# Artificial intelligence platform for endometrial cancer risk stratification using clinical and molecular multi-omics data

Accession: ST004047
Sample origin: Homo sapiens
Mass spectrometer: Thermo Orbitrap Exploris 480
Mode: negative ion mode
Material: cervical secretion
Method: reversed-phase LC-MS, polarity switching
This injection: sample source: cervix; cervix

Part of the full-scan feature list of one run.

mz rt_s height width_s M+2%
791.485 618 4.3e5 5 -
867.512 618 6.8e5 3 -
767.486 618 6.8e5 4 -
838.558 618 5.9e5 5 -
248.973 618 4.1e5 38 -
841.537 619 1.9e6 5 -
835.533 619 1.1e6 13 22
712.492 619 6.0e5 4 -
158.984 619 5.2e5 30 -
235.101 619 4.9e5 6 -
225.070 619 3.8e5 9 -
248.080 620 3.6e6 7 -
472.347 620 1.8e6 3 -
661.438 620 8.0e5 4 -
241.072 620 5.9e5 7 -
700.528 620 4.0e5 5 -
249.078 620 3.9e5 6 -
738.508 620 2.6e6 4 -
497.167 620 4.1e5 7 -
425.364 621 8.9e5 5 -
351.327 621 6.5e5 4 -
255.088 621 4.4e5 9 -
439.416 621 4.1e5 3 -
788.521 622 3.3e6 4 17
446.331 622 9.0e5 5 -
861.549 622 3.6e6 8 15
96.960 622 2.9e6 5 -
791.517 622 7.7e5 5 -
423.421 622 6.5e5 5 -
465.431 622 5.6e5 4 -
158.968 622 4.2e5 9 -
862.434 622 3.6e5 3 -
817.536 623 2.5e6 12 -
325.311 623 2.1e6 3 -
598.516 624 2.6e6 5 9
816.529 624 8.7e5 7 -
814.560 624 5.8e5 14 -
840.575 624 2.3e6 7 16
746.513 624 2.1e6 7 -
893.566 624 1.2e6 8 -
493.336 624 1.1e6 5 -
940.537 624 4.4e5 5 -
793.501 625 1.6e6 6 -
491.447 625 3.3e5 3 -
96.960 626 3.0e6 5 -
112.986 626 1.8e6 7 -
100.930 626 6.4e5 5 -
527.318 626 4.5e5 3 -
491.341 626 2.2e6 3 -
864.575 626 2.1e6 8 -
117.919 626 1.5e6 4 -
554.337 626 1.1e6 3 -
433.263 626 9.5e5 4 -
840.530 626 8.2e5 7 -
790.540 627 1.7e6 9 -
887.564 627 1.4e6 9 18
964.537 627 4.3e5 7 38
720.497 628 2.9e6 4 -
133.924 628 1.2e6 7 -
439.379 628 5.3e5 5 -
507.351 628 3.9e5 4 -
810.529 628 1.4e6 11 15
857.602 629 7.4e5 9 -
805.571 629 3.4e5 9 -
743.487 629 1.0e6 6 -
102.932 630 3.3e6 28 -
100.926 630 9.2e5 8 -
896.587 631 9.0e5 3 43
100.930 631 6.6e5 18 -
115.927 631 4.0e5 8 -
158.968 631 3.5e5 17 -
923.605 632 2.9e6 3 18
860.610 632 1.9e6 3 12
762.541 632 1.8e6 7 -
117.919 632 1.6e6 6 -
736.524 632 5.9e5 8 -
864.448 632 3.4e5 3 -
819.515 632 3.2e6 6 -
490.357 632 1.5e6 5 -
685.528 632 5.5e5 12 -
759.566 632 4.2e5 8 -
798.544 633 7.6e5 3 -
838.431 633 3.4e5 3 -
391.358 633 1.4e6 4 -
722.513 633 1.0e6 6 -
846.438 634 1.2e6 4 19
82.947 634 8.9e5 4 -
796.519 634 5.3e5 17 -
83.058 634 3.9e5 4 -
821.525 635 6.4e5 12 -
123.012 635 4.3e5 7 -
117.919 635 1.8e6 9 -
831.550 635 4.3e5 6 -
395.389 636 2.1e6 7 -
100.936 636 1.5e6 3 -
100.938 636 7.2e5 13 -
895.580 636 5.3e5 13 -
842.541 636 4.7e5 7 -
792.554 637 1.2e6 7 -
831.498 637 5.7e5 5 -
